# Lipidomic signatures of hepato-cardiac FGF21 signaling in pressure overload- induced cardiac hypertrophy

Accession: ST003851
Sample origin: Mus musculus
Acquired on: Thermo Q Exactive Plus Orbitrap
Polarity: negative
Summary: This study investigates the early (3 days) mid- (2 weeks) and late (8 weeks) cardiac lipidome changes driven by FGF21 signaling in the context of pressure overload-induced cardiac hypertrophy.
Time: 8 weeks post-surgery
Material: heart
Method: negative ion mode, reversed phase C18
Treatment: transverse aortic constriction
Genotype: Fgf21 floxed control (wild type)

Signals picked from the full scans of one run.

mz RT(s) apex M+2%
762.6008 330 2.8e5 -
975.4910 330 2.4e5 -
940.5385 330 2.0e5 -
816.5335 330 1.6e5 -
342.8555 330 1.2e5 -
174.9550 330 9.3e4 -
233.0039 330 9.1e4 -
451.0393 330 7.6e4 -
401.0060 330 7.6e4 -
593.0435 330 7.5e4 -
251.1400 330 7.0e4 -
483.0454 330 6.7e4 -
531.0470 330 6.2e4 -
395.0154 330 5.9e4 -
477.0375 330 5.9e4 -
515.0149 330 5.9e4 -
766.5404 331 2.8e5 -
843.5518 331 2.5e5 -
186.1125 331 1.5e5 -
200.9972 331 1.1e5 -
894.5489 331 1.0e5 -
289.0115 331 7.1e4 -
523.0399 331 6.4e4 -
977.4941 331 6.4e4 -
347.0138 331 6.3e4 -
974.4917 333 1.4e5 -
844.5547 333 1.2e5 -
836.5239 333 1.1e5 -
843.5932 334 4.2e5 -
866.5347 334 1.8e5 -
885.5508 334 1.6e5 -
976.4925 334 1.5e5 -
763.6042 334 1.2e5 -
720.4982 334 8.4e4 -
533.0423 334 6.4e4 -
172.0968 335 4.1e5 -
796.5146 335 2.8e5 -
326.1881 335 2.5e5 -
840.6224 335 9.1e4 -
339.0085 335 8.3e4 -
823.6252 335 8.1e4 -
341.8577 335 7.8e4 -
888.5769 335 7.7e4 -
401.0428 335 7.2e4 -
397.0310 335 7.0e4 -
808.5504 335 6.5e4 -
235.1085 335 6.4e4 -
639.0290 335 6.1e4 -
753.4720 335 6.0e4 -
809.5185 335 6.0e4 -
179.8591 336 6.4e4 -
832.5508 337 1.4e5 -
808.5145 337 1.1e5 -
204.8781 337 8.8e4 -
912.4402 338 6.9e4 -
961.4538 338 6.4e4 -
199.8501 339 2.9e5 -
242.8233 339 2.4e5 -
333.8566 339 2.1e5 -
335.8567 339 1.4e5 -
338.8580 339 1.2e5 -
246.9998 339 1.1e5 -
332.8559 339 1.1e5 -
910.4392 339 7.5e4 -
267.0063 339 7.1e4 -
202.8564 339 6.0e4 -
248.8257 339 2.3e5 -
207.8778 339 9.7e4 -
359.8461 339 7.6e4 -
182.8556 339 6.2e4 -
911.4382 340 1.3e5 -
862.4337 340 7.8e4 -
215.8453 340 6.5e4 -
543.0464 340 6.2e4 -
245.8243 341 2.0e5 -
334.8556 341 1.7e5 -
365.0247 341 7.5e4 -
356.9993 341 6.9e4 -
243.8240 342 4.3e5 -
860.5896 342 3.9e5 20
172.0967 342 3.4e5 -
822.5302 342 3.3e5 -
240.8250 342 3.1e5 -
844.5960 342 2.8e5 -
336.8563 342 2.7e5 -
926.5930 342 1.9e5 -
330.8576 342 1.6e5 -
746.6119 342 1.3e5 -
198.8635 342 1.0e5 -
216.8531 342 1.0e5 -
892.5509 342 9.2e4 -
227.9066 342 9.0e4 -
217.8776 342 8.9e4 -
787.5395 342 8.8e4 -
784.5510 342 7.9e4 -
226.9087 342 7.8e4 -
201.8791 342 7.5e4 -
479.0338 342 7.1e4 -
154.9913 342 7.0e4 -
247.8238 342 6.5e4 -
643.0407 342 6.3e4 -
150.8883 342 6.1e4 -
244.8228 343 3.2e5 -
199.8502 343 3.0e5 -
201.8582 343 2.6e5 -
244.8970 343 2.4e5 -
245.8946 343 2.1e5 -
258.9008 343 1.7e5 -
198.9034 343 1.2e5 -
183.9162 343 9.9e4 -
212.9973 343 8.0e4 -
403.0219 343 7.5e4 -
161.9124 343 7.3e4 -
205.8770 343 7.2e4 -
243.9058 344 1.1e5 -
937.4546 344 1.1e5 -
888.4498 344 7.7e4 -
591.0477 344 6.2e4 -
820.5507 345 3.1e5 -
847.5349 345 2.1e5 -
791.5338 345 1.3e5 -
773.5351 345 9.7e4 -
230.9312 346 8.0e4 -
159.0551 346 6.9e4 -
353.0245 346 6.5e4 -
158.0810 346 4.1e5 -
902.5934 346 1.9e5 -
866.5930 346 1.7e5 -
810.5660 346 7.5e4 -
245.0041 346 6.9e4 -
164.8942 347 3.6e5 -
355.0202 347 1.2e5 -
192.9884 347 8.5e4 -
369.0365 347 7.2e4 -
433.0484 347 6.1e4 -
234.9291 348 1.3e5 -
451.0394 348 9.5e4 -
238.9320 348 6.7e4 -
999.4915 349 2.9e5 -
232.9295 349 6.3e4 -
998.4916 350 2.2e5 -
221.8780 350 2.1e5 -
918.5480 350 1.5e5 -
709.6465 350 1.5e5 -
154.9728 350 1.0e5 -
220.8767 351 4.1e5 -
163.8863 351 3.4e5 -
206.9416 351 2.7e5 -
687.5457 351 2.4e5 -
733.5029 351 2.3e5 -
729.4712 351 2.0e5 -
180.9722 351 1.5e5 -
487.0206 351 8.1e4 -
224.8794 352 3.1e5 -
216.8787 352 2.9e5 -
218.8770 352 2.6e5 -
746.6135 352 2.5e5 -
843.5348 352 1.9e5 -
919.5505 352 1.8e5 -
791.5178 352 1.7e5 -
175.8875 352 1.3e5 -
174.0759 352 1.3e5 -
177.8878 352 8.7e4 -
220.9835 352 8.2e4 -
157.8839 353 2.9e5 -
694.4819 353 2.7e5 -
726.6453 353 1.6e5 -
178.8871 354 2.6e5 -
255.2326 354 1.9e5 -
156.9796 354 1.7e5 -
822.5287 354 1.6e5 -
176.8863 354 1.5e5 -
447.0273 354 8.6e4 -
164.8878 355 1.9e5 -
243.0771 355 1.8e5 -
229.1187 355 1.4e5 -
808.5517 355 1.3e5 -
163.8880 355 1.2e5 -
341.0044 355 1.1e5 -
159.9774 355 9.0e4 -
240.9906 355 6.8e4 -
798.5291 356 4.1e5 52
942.3942 356 3.7e5 -
150.8882 356 3.1e5 -
762.6013 356 2.7e5 -
732.4977 356 1.7e5 -
248.9730 356 1.6e5 -
474.2862 356 1.5e5 -
162.8871 356 1.1e5 -
305.0230 356 9.3e4 -
919.4426 358 2.8e5 -
918.4441 358 2.0e5 -
177.8587 358 1.3e5 -
235.1084 358 8.0e4 -
200.9391 359 2.6e5 -
171.0188 359 7.1e4 -
176.9969 359 6.5e4 -
230.9860 359 6.0e4 -
716.5031 360 1.6e5 -
233.9302 360 1.2e5 -
